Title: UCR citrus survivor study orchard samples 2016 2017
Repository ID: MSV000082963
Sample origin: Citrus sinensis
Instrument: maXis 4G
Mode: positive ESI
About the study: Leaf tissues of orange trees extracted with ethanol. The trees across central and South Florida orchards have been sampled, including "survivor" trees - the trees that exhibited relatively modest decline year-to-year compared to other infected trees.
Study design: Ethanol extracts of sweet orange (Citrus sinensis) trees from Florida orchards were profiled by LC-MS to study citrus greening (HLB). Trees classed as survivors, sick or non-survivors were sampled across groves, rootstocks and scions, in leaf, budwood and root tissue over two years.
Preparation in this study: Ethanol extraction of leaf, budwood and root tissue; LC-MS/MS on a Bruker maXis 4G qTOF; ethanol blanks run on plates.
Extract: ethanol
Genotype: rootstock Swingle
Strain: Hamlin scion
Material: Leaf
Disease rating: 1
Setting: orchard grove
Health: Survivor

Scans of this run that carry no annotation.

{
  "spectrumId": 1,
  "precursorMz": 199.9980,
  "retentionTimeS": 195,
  "data": {"139.056": 14, "146.959": 10, "153.022": 17, "158.007": 13, "158.982": 14, "176.016": 28, "176.983": 60, "177.984": 14, "180.913": 18, "180.934": 11, "187.128": 22, "193.978": 9, "194.993": 15, "199.998": 100}
}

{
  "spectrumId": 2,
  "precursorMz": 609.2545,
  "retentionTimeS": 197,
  "data": {"119.049": 4, "147.045": 3, "175.041": 15, "176.044": 2, "177.051": 3, "207.066": 100, "208.068": 15, "301.069": 11, "302.074": 6, "351.109": 8, "352.112": 2, "369.119": 19, "370.125": 2, "607.168": 4}
}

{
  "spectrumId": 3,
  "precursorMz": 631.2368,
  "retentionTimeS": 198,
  "data": {"147.042": 9, "147.083": 8, "177.056": 12, "207.070": 26, "209.071": 8, "391.097": 8, "393.050": 13, "409.109": 36, "605.093": 12, "609.252": 10, "628.766": 8, "629.218": 43, "629.312": 20, "631.237": 100}
}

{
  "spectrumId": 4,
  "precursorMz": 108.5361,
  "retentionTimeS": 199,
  "data": {"87.003": 21, "95.012": 7, "97.514": 8, "98.513": 100, "106.538": 5}
}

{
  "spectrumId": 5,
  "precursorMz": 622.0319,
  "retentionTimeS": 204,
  "data": {"85.025": 12, "150.065": 12, "177.052": 16, "205.090": 12, "206.042": 14, "207.065": 22, "351.965": 20, "394.833": 13, "451.892": 12, "540.012": 12, "601.290": 16, "619.271": 12, "620.275": 17, "622.029": 100}
}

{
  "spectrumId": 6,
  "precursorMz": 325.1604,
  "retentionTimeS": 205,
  "data": {"81.071": 51, "116.990": 34, "159.000": 22, "219.015": 32, "244.995": 20, "255.132": 22, "262.077": 24, "271.102": 34, "292.141": 19, "301.147": 84, "305.266": 23, "306.139": 21, "315.150": 36, "316.157": 100}
}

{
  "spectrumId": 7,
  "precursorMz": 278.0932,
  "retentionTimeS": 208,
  "data": {"105.069": 21, "143.002": 21, "203.024": 20, "204.075": 24, "221.033": 24, "226.065": 68, "229.053": 49, "235.048": 20, "235.074": 97, "244.073": 24, "256.100": 23, "259.096": 100, "269.088": 40, "278.090": 43}
}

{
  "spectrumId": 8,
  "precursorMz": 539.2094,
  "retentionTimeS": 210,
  "data": {"137.061": 4, "173.094": 4, "393.150": 4, "435.165": 8, "442.492": 5, "453.172": 57, "454.181": 9, "498.492": 10, "507.502": 8, "510.013": 6, "536.188": 6, "537.153": 5, "537.195": 6, "539.211": 100}
}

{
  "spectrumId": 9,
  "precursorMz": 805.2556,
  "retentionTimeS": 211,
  "data": {"125.062": 18, "149.062": 20, "153.020": 21, "153.054": 15, "179.037": 14, "195.067": 47, "479.150": 12, "497.146": 100, "498.141": 16, "559.646": 12, "643.193": 12, "762.249": 11, "763.351": 17, "803.226": 18}
}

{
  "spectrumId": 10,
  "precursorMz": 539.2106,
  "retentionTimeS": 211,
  "data": {"85.027": 15, "451.487": 17, "453.097": 15, "453.169": 54, "489.485": 12, "498.496": 55, "507.501": 56, "507.996": 15, "509.864": 13, "510.002": 35, "519.000": 30, "519.514": 12, "536.175": 12, "539.207": 100}
}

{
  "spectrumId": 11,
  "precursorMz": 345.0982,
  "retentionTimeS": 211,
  "data": {"121.096": 16, "215.075": 17, "253.079": 14, "265.080": 23, "265.132": 13, "278.108": 14, "287.058": 23, "297.039": 18, "312.069": 28, "315.049": 29, "316.058": 13, "327.084": 13, "328.379": 19, "345.102": 100}
}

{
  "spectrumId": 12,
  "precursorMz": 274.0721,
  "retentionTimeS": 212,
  "data": {"203.063": 3, "229.091": 3, "230.085": 2, "231.056": 13, "231.096": 2, "234.954": 7, "246.070": 2, "250.022": 3, "251.093": 4, "252.965": 5, "253.015": 3, "253.971": 3, "259.051": 5, "274.073": 100}
}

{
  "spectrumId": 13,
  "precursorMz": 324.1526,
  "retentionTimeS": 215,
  "data": {"98.975": 23, "159.000": 41, "175.045": 24, "179.018": 24, "191.117": 25, "243.094": 22, "258.082": 23, "293.154": 23, "300.142": 95, "306.149": 23, "313.160": 23, "314.137": 33, "315.149": 100, "316.153": 42}
}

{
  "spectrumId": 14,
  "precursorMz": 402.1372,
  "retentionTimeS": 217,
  "data": {"85.030": 15, "177.007": 13, "217.043": 10, "219.023": 12, "226.068": 25, "269.088": 100, "278.093": 10, "298.090": 53, "307.095": 27, "311.106": 16, "341.110": 18, "350.112": 42, "353.161": 14, "402.132": 12}
}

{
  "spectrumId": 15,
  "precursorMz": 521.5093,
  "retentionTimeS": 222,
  "data": {"85.031": 2, "145.050": 4, "231.053": 3, "259.051": 3, "274.071": 100, "274.147": 2, "275.076": 12, "352.077": 3, "358.137": 3, "447.133": 2, "478.136": 4, "498.498": 9, "507.502": 14, "507.951": 3}
}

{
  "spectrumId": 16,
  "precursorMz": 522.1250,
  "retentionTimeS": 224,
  "data": {"231.054": 9, "274.022": 2, "274.073": 100, "275.075": 15, "415.290": 2, "424.166": 2, "498.494": 2, "501.163": 3, "507.501": 8, "508.000": 5, "519.223": 2, "522.125": 56}
}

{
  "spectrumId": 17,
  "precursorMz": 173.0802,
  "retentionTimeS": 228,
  "data": {"99.001": 13, "104.008": 9, "116.004": 9, "120.961": 12, "131.012": 25, "132.001": 21, "138.995": 8, "147.996": 5, "148.024": 8, "149.015": 7, "150.016": 100, "151.012": 9, "173.079": 61}
}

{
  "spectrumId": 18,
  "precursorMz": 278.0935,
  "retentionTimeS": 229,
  "data": {"151.030": 18, "158.998": 29, "162.137": 20, "173.094": 21, "173.120": 17, "175.036": 17, "189.127": 33, "204.083": 23, "226.071": 47, "235.033": 18, "235.075": 100, "244.083": 40, "269.089": 84, "278.096": 58}
}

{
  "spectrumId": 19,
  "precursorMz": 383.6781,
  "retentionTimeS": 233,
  "data": {"177.105": 1, "223.078": 1, "313.136": 2, "326.166": 1, "354.669": 1, "360.677": 2, "362.134": 1, "368.673": 1, "369.172": 3, "369.682": 2, "370.182": 1, "374.672": 12, "375.175": 5, "383.678": 100}
}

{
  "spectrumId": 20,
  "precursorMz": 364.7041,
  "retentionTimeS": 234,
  "data": {"86.098": 100, "136.077": 17, "140.062": 10, "149.022": 10, "165.093": 16, "167.083": 20, "185.097": 17, "216.036": 11, "226.064": 10, "243.157": 11, "321.154": 10, "332.178": 12, "339.169": 10, "363.169": 22}
}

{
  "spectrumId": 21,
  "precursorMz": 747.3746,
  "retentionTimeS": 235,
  "data": {"201.166": 14, "375.808": 13, "376.147": 45, "383.677": 100, "384.178": 17, "496.219": 16, "720.372": 21, "722.388": 35, "723.375": 17, "732.363": 22, "743.802": 14, "744.251": 22, "744.331": 14, "747.375": 43}
}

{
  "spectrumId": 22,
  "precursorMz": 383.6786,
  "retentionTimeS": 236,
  "data": {"130.064": 6, "131.065": 4, "200.100": 3, "206.041": 4, "217.095": 4, "243.105": 6, "318.132": 4, "334.078": 3, "340.132": 4, "340.896": 3, "342.133": 3, "369.178": 5, "374.676": 19, "383.678": 100}
}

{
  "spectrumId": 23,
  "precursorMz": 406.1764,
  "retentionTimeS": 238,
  "data": {"109.025": 21, "165.092": 100, "251.153": 24, "273.146": 21, "282.142": 27, "284.100": 22, "291.138": 20, "335.189": 29, "353.200": 23, "381.194": 34, "386.121": 21, "397.182": 25, "397.678": 22, "399.169": 24}
}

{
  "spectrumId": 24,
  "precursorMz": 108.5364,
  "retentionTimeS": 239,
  "data": {"87.005": 19, "93.021": 7, "96.011": 14, "97.516": 8, "98.513": 100, "106.540": 6}
}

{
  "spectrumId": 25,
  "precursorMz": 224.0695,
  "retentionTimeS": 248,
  "data": {"105.034": 9, "159.977": 9, "174.955": 7, "174.989": 10, "176.977": 7, "177.979": 21, "194.994": 12, "199.997": 34, "202.107": 14, "202.921": 10, "202.978": 15, "211.113": 14, "219.060": 9, "224.072": 100}
}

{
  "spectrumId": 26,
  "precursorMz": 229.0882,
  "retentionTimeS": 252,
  "data": {"114.970": 5, "131.046": 6, "159.038": 7, "175.043": 11, "176.043": 12, "187.085": 6, "191.024": 5, "210.993": 6, "211.073": 8, "213.054": 5, "214.066": 10, "219.066": 5, "221.126": 5, "229.088": 100}
}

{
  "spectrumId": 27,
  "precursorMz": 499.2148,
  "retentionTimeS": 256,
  "data": {"127.040": 5, "142.018": 4, "231.136": 7, "286.183": 4, "301.070": 4, "311.226": 4, "353.149": 5, "357.183": 5, "413.177": 43, "414.185": 18, "431.817": 4, "445.845": 4, "463.299": 5, "499.217": 100}
}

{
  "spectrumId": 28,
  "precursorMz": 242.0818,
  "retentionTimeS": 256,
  "data": {"81.070": 11, "142.009": 11, "158.968": 24, "160.976": 12, "177.003": 15, "181.053": 11, "195.060": 11, "199.996": 11, "201.084": 12, "212.000": 12, "221.035": 15, "226.185": 26, "227.062": 11, "242.083": 100}
}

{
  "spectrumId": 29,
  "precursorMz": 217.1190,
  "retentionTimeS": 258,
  "data": {"75.045": 10, "97.989": 9, "99.986": 7, "105.032": 21, "152.934": 12, "170.044": 11, "176.892": 8, "181.156": 10, "193.059": 17, "201.175": 9, "207.043": 11, "209.246": 9, "215.034": 8, "217.117": 100}
}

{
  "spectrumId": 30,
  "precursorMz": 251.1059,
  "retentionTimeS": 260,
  "data": {"143.003": 13, "147.003": 15, "158.996": 19, "179.025": 21, "187.080": 33, "190.081": 26, "193.081": 39, "199.082": 100, "203.035": 15, "208.088": 68, "217.088": 15, "234.953": 20, "247.993": 15, "251.104": 33}
}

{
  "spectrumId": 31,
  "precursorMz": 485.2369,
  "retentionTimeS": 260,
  "data": {"107.087": 4, "222.144": 2, "271.125": 2, "313.134": 3, "339.185": 3, "381.190": 11, "382.191": 2, "399.140": 2, "399.199": 72, "400.204": 14, "401.197": 2, "459.717": 2, "482.885": 2, "485.236": 100}
}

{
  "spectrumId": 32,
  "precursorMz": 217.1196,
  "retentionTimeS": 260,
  "data": {"96.083": 46, "143.029": 43, "147.006": 54, "148.047": 38, "161.039": 95, "164.022": 43, "170.041": 44, "174.957": 52, "179.046": 52, "184.058": 44, "192.981": 64, "193.058": 100, "210.969": 66, "214.941": 59}
}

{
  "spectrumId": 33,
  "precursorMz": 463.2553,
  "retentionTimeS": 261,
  "data": {"127.041": 7, "161.136": 9, "179.145": 14, "197.155": 9, "237.154": 6, "263.164": 5, "287.168": 9, "305.175": 23, "306.178": 5, "323.187": 54, "324.191": 7, "341.196": 100, "342.202": 23, "359.208": 15}
}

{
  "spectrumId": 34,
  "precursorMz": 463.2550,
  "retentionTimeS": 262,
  "data": {"119.083": 6, "127.042": 16, "133.073": 7, "161.131": 8, "197.160": 7, "215.167": 10, "249.144": 6, "305.178": 15, "323.186": 42, "324.187": 10, "341.196": 100, "342.202": 21, "359.205": 23, "360.209": 10}
}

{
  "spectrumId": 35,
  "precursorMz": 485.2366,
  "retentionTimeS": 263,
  "data": {"223.133": 10, "322.023": 8, "332.863": 9, "336.118": 9, "343.854": 8, "381.188": 11, "388.190": 11, "399.196": 52, "429.419": 8, "446.858": 11, "482.235": 17, "482.882": 14, "483.728": 14, "485.236": 100}
}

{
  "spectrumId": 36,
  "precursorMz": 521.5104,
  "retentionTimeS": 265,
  "data": {"89.065": 9, "146.094": 8, "166.033": 8, "324.867": 10, "349.785": 9, "366.808": 12, "376.995": 8, "395.488": 14, "398.143": 9, "498.494": 24, "499.000": 9, "507.501": 100, "508.005": 17, "516.496": 12}
}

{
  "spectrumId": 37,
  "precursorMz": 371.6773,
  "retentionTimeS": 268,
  "data": {"202.089": 2, "227.105": 3, "290.118": 2, "301.145": 2, "313.659": 2, "314.118": 2, "326.066": 2, "327.156": 3, "327.651": 3, "340.656": 6, "341.160": 3, "349.670": 7, "362.676": 3, "371.677": 100}
}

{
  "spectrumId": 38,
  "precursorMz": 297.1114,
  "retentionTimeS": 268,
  "data": {"118.996": 15, "132.993": 12, "153.956": 10, "179.085": 10, "180.202": 9, "185.905": 13, "190.030": 12, "202.986": 10, "232.040": 10, "234.953": 12, "268.109": 9, "285.074": 13, "295.232": 10, "297.114": 100}
}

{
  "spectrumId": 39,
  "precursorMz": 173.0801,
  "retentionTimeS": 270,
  "data": {"88.013": 11, "88.990": 8, "125.991": 8, "131.010": 8, "132.005": 17, "133.982": 10, "142.048": 11, "149.023": 13, "149.870": 10, "149.941": 17, "150.014": 100, "150.975": 8, "162.011": 8, "173.081": 48}
}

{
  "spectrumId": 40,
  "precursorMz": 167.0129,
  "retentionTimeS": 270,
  "data": {"84.961": 66, "97.990": 10, "102.962": 10, "103.976": 8, "104.981": 16, "125.085": 13, "125.986": 51, "143.999": 100, "153.000": 9, "162.006": 24, "165.065": 7}
}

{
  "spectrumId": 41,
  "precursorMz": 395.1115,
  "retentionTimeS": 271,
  "data": {"119.089": 6, "240.081": 8, "283.892": 6, "302.885": 9, "305.036": 8, "329.110": 7, "347.070": 6, "355.219": 7, "365.032": 9, "365.073": 7, "379.161": 6, "393.144": 6, "393.311": 7, "395.114": 100}
}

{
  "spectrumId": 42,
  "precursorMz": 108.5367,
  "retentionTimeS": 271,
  "data": {"86.981": 36, "87.004": 100, "96.009": 44, "98.018": 26}
}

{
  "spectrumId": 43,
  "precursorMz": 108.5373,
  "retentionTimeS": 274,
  "data": {"87.005": 100, "95.995": 53, "99.016": 43}
}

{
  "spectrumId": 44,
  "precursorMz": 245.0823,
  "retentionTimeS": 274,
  "data": {"115.055": 3, "131.034": 4, "147.046": 8, "147.083": 2, "175.039": 7, "183.083": 3, "189.091": 6, "191.034": 19, "203.032": 7, "203.074": 4, "217.089": 5, "218.055": 2, "239.930": 2, "245.083": 100}
}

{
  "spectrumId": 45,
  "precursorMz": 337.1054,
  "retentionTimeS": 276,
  "data": {"196.035": 9, "196.951": 9, "217.126": 8, "243.090": 7, "253.007": 8, "263.095": 9, "284.967": 8, "284.997": 8, "303.935": 8, "309.916": 9, "313.884": 8, "320.947": 8, "335.215": 8, "337.108": 100}
}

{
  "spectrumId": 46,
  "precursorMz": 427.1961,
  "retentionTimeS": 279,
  "data": {"153.092": 11, "181.095": 13, "185.092": 13, "187.065": 13, "187.110": 12, "187.148": 12, "264.155": 11, "297.109": 12, "305.203": 13, "314.152": 14, "351.381": 12, "365.016": 15, "371.954": 12, "427.197": 100}
}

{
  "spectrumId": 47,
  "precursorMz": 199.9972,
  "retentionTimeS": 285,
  "data": {"84.961": 13, "140.964": 12, "158.003": 27, "171.989": 12, "172.077": 16, "175.979": 18, "176.014": 33, "176.983": 39, "177.985": 11, "180.062": 12, "187.232": 14, "194.052": 18, "194.991": 20, "200.000": 100}
}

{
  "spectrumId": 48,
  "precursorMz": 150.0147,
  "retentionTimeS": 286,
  "data": {"81.070": 7, "87.043": 9, "106.044": 15, "110.008": 11, "122.050": 16, "131.003": 12, "131.153": 13, "132.003": 26, "146.039": 14, "150.014": 100}
}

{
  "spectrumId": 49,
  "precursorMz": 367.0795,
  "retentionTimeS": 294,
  "data": {"197.013": 3, "244.995": 4, "248.936": 4, "252.932": 4, "256.128": 3, "266.955": 5, "326.110": 5, "331.072": 4, "346.894": 4, "354.682": 5, "357.128": 4, "365.102": 14, "365.215": 4, "367.082": 100}
}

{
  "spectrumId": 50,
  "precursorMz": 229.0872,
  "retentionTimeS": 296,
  "data": {"90.977": 7, "128.064": 7, "138.128": 6, "149.063": 9, "158.069": 7, "159.040": 5, "175.039": 7, "181.949": 6, "184.957": 7, "204.982": 9, "205.029": 7, "207.019": 6, "216.066": 7, "229.088": 100}
}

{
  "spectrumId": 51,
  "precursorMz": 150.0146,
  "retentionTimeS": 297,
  "data": {"97.986": 7, "107.951": 6, "109.996": 11, "132.003": 10, "140.034": 5, "143.982": 8, "150.016": 100}
}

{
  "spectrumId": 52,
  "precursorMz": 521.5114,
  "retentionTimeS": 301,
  "data": {"352.876": 15, "361.352": 16, "395.431": 17, "395.482": 17, "467.327": 15, "474.939": 15, "483.205": 15, "488.990": 16, "498.492": 31, "499.001": 26, "505.513": 22, "507.498": 100, "507.990": 31, "510.006": 22}
}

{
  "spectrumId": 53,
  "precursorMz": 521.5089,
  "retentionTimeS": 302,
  "data": {"262.189": 16, "366.976": 16, "378.086": 20, "397.838": 16, "424.756": 19, "443.782": 16, "445.091": 19, "451.490": 17, "498.498": 93, "498.996": 24, "507.500": 100, "508.007": 32, "516.490": 16, "519.016": 21}
}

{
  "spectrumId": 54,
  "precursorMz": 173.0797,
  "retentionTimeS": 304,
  "data": {"84.957": 11, "97.066": 7, "102.971": 10, "109.103": 8, "132.006": 7, "142.987": 21, "148.961": 8, "149.938": 17, "150.014": 100, "161.037": 15, "170.041": 22, "173.081": 77}
}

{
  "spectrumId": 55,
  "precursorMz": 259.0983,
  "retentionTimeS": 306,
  "data": {"131.046": 8, "190.026": 13, "198.912": 8, "205.050": 22, "206.060": 12, "217.056": 17, "227.071": 13, "229.052": 44, "230.932": 22, "233.048": 11, "234.945": 19, "252.951": 57, "254.960": 20, "259.100": 100}
}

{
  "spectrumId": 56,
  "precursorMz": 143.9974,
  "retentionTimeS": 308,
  "data": {"84.883": 10, "84.960": 18, "115.087": 12, "119.041": 19, "119.947": 9, "122.019": 100, "125.988": 10, "126.058": 12, "127.032": 11, "131.959": 19, "132.037": 12, "138.993": 12}
}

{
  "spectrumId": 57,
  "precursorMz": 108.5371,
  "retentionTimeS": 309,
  "data": {"87.006": 19, "97.030": 10, "98.514": 100, "98.616": 12, "106.522": 10}
}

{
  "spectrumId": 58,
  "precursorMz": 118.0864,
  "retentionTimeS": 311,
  "data": {"76.930": 9, "118.088": 100}
}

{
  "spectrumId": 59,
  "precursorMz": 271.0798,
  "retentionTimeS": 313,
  "data": {"187.040": 18, "215.061": 19, "225.051": 21, "233.039": 100, "242.047": 49, "243.066": 16, "243.743": 21, "245.048": 18, "248.067": 27, "250.161": 16, "251.039": 40, "252.061": 69, "257.069": 37, "260.071": 49}
}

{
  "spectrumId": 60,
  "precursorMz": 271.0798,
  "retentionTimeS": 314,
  "data": {"188.786": 14, "204.022": 22, "213.039": 14, "224.037": 19, "233.042": 100, "241.053": 65, "242.043": 41, "244.035": 22, "251.041": 41, "256.256": 17, "257.070": 34, "260.071": 24, "265.716": 15, "271.077": 18}
}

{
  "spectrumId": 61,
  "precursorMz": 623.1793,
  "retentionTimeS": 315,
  "data": {"124.001": 6, "385.031": 6, "395.081": 7, "401.071": 37, "402.078": 9, "407.097": 7, "409.089": 8, "410.078": 8, "416.093": 45, "425.121": 18, "593.126": 6, "608.159": 7, "608.660": 5, "623.180": 100}
}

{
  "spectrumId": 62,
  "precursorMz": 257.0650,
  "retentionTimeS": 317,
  "data": {"189.013": 67, "189.055": 87, "203.035": 36, "215.019": 43, "229.041": 67, "231.934": 38, "233.079": 52, "234.951": 93, "244.074": 36, "246.256": 49, "247.033": 41, "248.938": 74, "252.057": 38, "252.956": 100}
}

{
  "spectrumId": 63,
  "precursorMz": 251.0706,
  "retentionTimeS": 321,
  "data": {"155.003": 6, "185.016": 8, "198.071": 6, "199.074": 5, "200.943": 6, "206.899": 6, "209.019": 10, "224.961": 7, "226.960": 8, "234.947": 3, "239.937": 7, "251.068": 100}
}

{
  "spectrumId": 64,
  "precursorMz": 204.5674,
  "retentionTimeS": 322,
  "data": {"114.974": 25, "126.960": 17, "133.104": 17, "141.987": 18, "151.002": 19, "161.038": 25, "170.045": 42, "179.049": 89, "191.055": 27, "192.005": 18, "192.041": 100, "193.059": 58, "200.060": 16, "202.055": 22}
}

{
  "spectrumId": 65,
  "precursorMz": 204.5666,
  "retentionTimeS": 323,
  "data": {"114.971": 19, "116.973": 10, "123.045": 11, "139.988": 15, "161.043": 14, "170.040": 48, "171.011": 13, "173.048": 12, "179.047": 22, "182.050": 17, "184.049": 10, "191.056": 17, "192.039": 100, "193.059": 28}
}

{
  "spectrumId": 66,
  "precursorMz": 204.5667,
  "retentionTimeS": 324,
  "data": {"130.982": 18, "143.024": 19, "160.025": 18, "170.045": 33, "172.033": 22, "173.008": 27, "175.978": 17, "178.060": 32, "179.048": 17, "182.047": 26, "191.051": 44, "192.041": 100, "193.057": 91, "202.065": 77}
}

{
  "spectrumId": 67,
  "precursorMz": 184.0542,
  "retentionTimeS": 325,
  "data": {"109.097": 8, "142.046": 9, "146.992": 8, "152.028": 10, "159.971": 10, "160.974": 9, "161.003": 15, "161.037": 96, "162.042": 13, "170.043": 100, "171.047": 13, "179.045": 56, "182.021": 7, "182.054": 30}
}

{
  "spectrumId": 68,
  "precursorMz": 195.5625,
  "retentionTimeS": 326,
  "data": {"133.043": 6, "152.031": 18, "155.087": 8, "157.064": 8, "161.037": 70, "170.042": 100, "172.040": 9, "174.973": 13, "175.081": 5, "179.048": 63, "182.052": 33, "184.052": 12, "191.054": 8, "193.059": 77}
}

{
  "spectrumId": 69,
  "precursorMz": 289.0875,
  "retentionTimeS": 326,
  "data": {"155.088": 8, "161.038": 6, "173.062": 5, "175.040": 12, "211.077": 9, "229.087": 24, "251.069": 11, "257.065": 28, "258.066": 5, "266.071": 92, "275.077": 100, "276.077": 6, "285.044": 11, "287.086": 6}
}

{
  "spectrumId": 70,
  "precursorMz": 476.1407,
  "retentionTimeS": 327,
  "data": {"229.086": 24, "230.090": 4, "251.069": 100, "252.073": 7, "257.066": 6, "266.072": 16, "269.079": 35, "270.081": 3, "275.076": 5, "303.056": 5, "362.101": 4, "371.105": 21, "380.111": 8, "476.138": 6}
}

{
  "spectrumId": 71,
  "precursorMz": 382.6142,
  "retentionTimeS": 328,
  "data": {"161.038": 6, "211.076": 6, "229.087": 17, "248.063": 7, "257.065": 23, "266.072": 64, "267.073": 5, "275.076": 28, "285.045": 7, "303.055": 21, "362.102": 17, "371.107": 100, "372.110": 10, "380.112": 40}
}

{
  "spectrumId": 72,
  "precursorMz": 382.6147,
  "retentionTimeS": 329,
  "data": {"161.035": 6, "211.079": 8, "229.087": 15, "230.094": 6, "257.068": 40, "266.071": 76, "267.075": 6, "275.077": 43, "285.043": 9, "303.054": 23, "304.060": 5, "362.098": 16, "371.106": 100, "380.110": 54}
}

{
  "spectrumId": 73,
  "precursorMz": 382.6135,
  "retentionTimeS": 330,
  "data": {"132.982": 11, "161.041": 13, "175.038": 14, "211.076": 17, "257.065": 26, "266.071": 100, "274.925": 10, "275.076": 50, "303.061": 16, "312.915": 12, "324.935": 10, "362.104": 16, "371.107": 98, "380.112": 30}
}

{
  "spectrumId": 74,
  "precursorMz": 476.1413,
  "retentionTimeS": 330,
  "data": {"205.975": 3, "229.088": 17, "230.089": 4, "251.027": 5, "251.069": 100, "252.073": 8, "257.069": 2, "269.077": 28, "270.074": 2, "303.055": 2, "312.111": 2, "371.108": 4, "457.110": 3, "476.145": 2}
}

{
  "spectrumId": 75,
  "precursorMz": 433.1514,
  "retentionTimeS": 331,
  "data": {"103.985": 8, "273.093": 9, "308.085": 9, "363.070": 10, "364.078": 10, "373.054": 9, "379.188": 10, "385.091": 16, "386.092": 10, "394.084": 12, "403.109": 55, "404.103": 20, "424.916": 10, "433.153": 100}
}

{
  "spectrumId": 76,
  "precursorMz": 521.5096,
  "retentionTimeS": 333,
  "data": {"121.102": 15, "229.085": 20, "231.102": 17, "247.934": 16, "299.114": 17, "397.863": 18, "448.074": 14, "457.930": 16, "486.753": 18, "493.795": 14, "498.496": 49, "498.996": 18, "505.208": 25, "507.501": 100}
}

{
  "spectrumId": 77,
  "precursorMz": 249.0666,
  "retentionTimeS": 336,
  "data": {"108.077": 42, "131.005": 32, "188.031": 47, "189.960": 36, "197.029": 68, "199.060": 31, "200.953": 32, "204.059": 36, "205.043": 36, "226.053": 100, "227.043": 41, "239.054": 38, "241.039": 48, "247.071": 41}
}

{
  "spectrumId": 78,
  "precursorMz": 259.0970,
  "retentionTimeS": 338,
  "data": {"176.002": 6, "189.062": 7, "205.052": 14, "216.046": 7, "220.989": 6, "228.796": 6, "229.050": 24, "235.059": 6, "243.061": 9, "246.050": 8, "252.954": 17, "254.947": 8, "256.961": 7, "259.099": 100}
}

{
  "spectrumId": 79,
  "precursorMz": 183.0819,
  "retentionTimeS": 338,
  "data": {"105.034": 41, "123.080": 5, "127.017": 5, "135.991": 7, "141.958": 6, "143.986": 6, "159.969": 16, "170.046": 18, "172.966": 6, "174.988": 7, "177.040": 5, "177.982": 11, "179.047": 6, "183.082": 100}
}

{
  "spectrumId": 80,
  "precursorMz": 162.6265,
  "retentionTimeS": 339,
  "data": {"84.961": 45, "117.070": 57, "122.097": 43, "138.033": 48, "143.035": 100, "147.038": 36, "147.099": 86, "147.127": 66, "149.123": 50, "150.127": 80, "159.049": 70, "160.957": 55, "161.030": 30}
}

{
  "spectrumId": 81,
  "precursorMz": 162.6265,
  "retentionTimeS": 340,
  "data": {"104.856": 100, "106.045": 67, "117.060": 85, "118.064": 92, "120.983": 44, "121.103": 59, "122.019": 54, "124.991": 77, "131.063": 72, "133.039": 51, "139.028": 90, "140.096": 90, "141.897": 31, "148.098": 56}
}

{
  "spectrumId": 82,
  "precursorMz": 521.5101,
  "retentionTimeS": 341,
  "data": {"159.123": 14, "234.002": 14, "340.948": 15, "403.860": 17, "442.486": 19, "451.514": 20, "491.069": 21, "498.498": 100, "498.733": 16, "498.990": 29, "507.500": 82, "507.737": 14, "516.517": 14, "519.007": 14}
}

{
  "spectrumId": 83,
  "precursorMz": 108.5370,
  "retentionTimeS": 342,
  "data": {"87.003": 25, "87.052": 34, "89.981": 45, "96.011": 100, "98.023": 33, "105.018": 34}
}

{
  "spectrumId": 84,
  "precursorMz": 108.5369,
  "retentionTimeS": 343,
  "data": {"87.004": 12, "96.011": 21, "97.514": 10, "98.513": 100, "98.616": 13, "102.017": 8}
}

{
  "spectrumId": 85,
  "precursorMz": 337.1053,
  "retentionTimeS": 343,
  "data": {"143.997": 4, "189.051": 6, "193.042": 5, "206.867": 4, "225.034": 4, "258.053": 4, "265.131": 4, "275.894": 4, "283.891": 4, "294.922": 4, "302.914": 5, "303.933": 5, "334.866": 4, "337.105": 100}
}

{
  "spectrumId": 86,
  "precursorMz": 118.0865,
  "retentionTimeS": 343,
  "data": {"108.037": 13, "118.087": 100}
}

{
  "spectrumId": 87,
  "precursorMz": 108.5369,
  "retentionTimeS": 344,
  "data": {"87.002": 21, "90.703": 8, "95.029": 10, "96.010": 22, "98.512": 100, "108.536": 11}
}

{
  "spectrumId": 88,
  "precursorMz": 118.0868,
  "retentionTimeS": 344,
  "data": {"86.025": 12, "88.024": 10, "98.060": 7, "108.026": 9, "118.088": 100}
}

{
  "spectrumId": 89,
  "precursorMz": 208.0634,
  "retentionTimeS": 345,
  "data": {"84.964": 16, "125.989": 15, "130.169": 9, "143.995": 29, "147.026": 9, "148.013": 13, "162.005": 30, "177.041": 12, "184.972": 23, "185.046": 92, "194.054": 100, "198.246": 9, "199.064": 13, "208.065": 50}
}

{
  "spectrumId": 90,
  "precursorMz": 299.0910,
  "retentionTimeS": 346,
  "data": {"227.070": 67, "229.047": 59, "238.041": 59, "253.054": 45, "258.078": 45, "259.095": 98, "279.057": 58, "281.083": 100, "287.075": 43, "290.066": 80, "290.096": 70, "296.090": 80, "297.247": 45, "299.087": 51}
}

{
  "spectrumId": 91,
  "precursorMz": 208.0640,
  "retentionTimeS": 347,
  "data": {"84.960": 6, "143.999": 6, "156.030": 14, "162.009": 9, "170.024": 10, "176.045": 16, "184.969": 6, "185.049": 100, "194.055": 70, "197.062": 7, "199.059": 8, "200.045": 7, "206.068": 8, "208.064": 34}
}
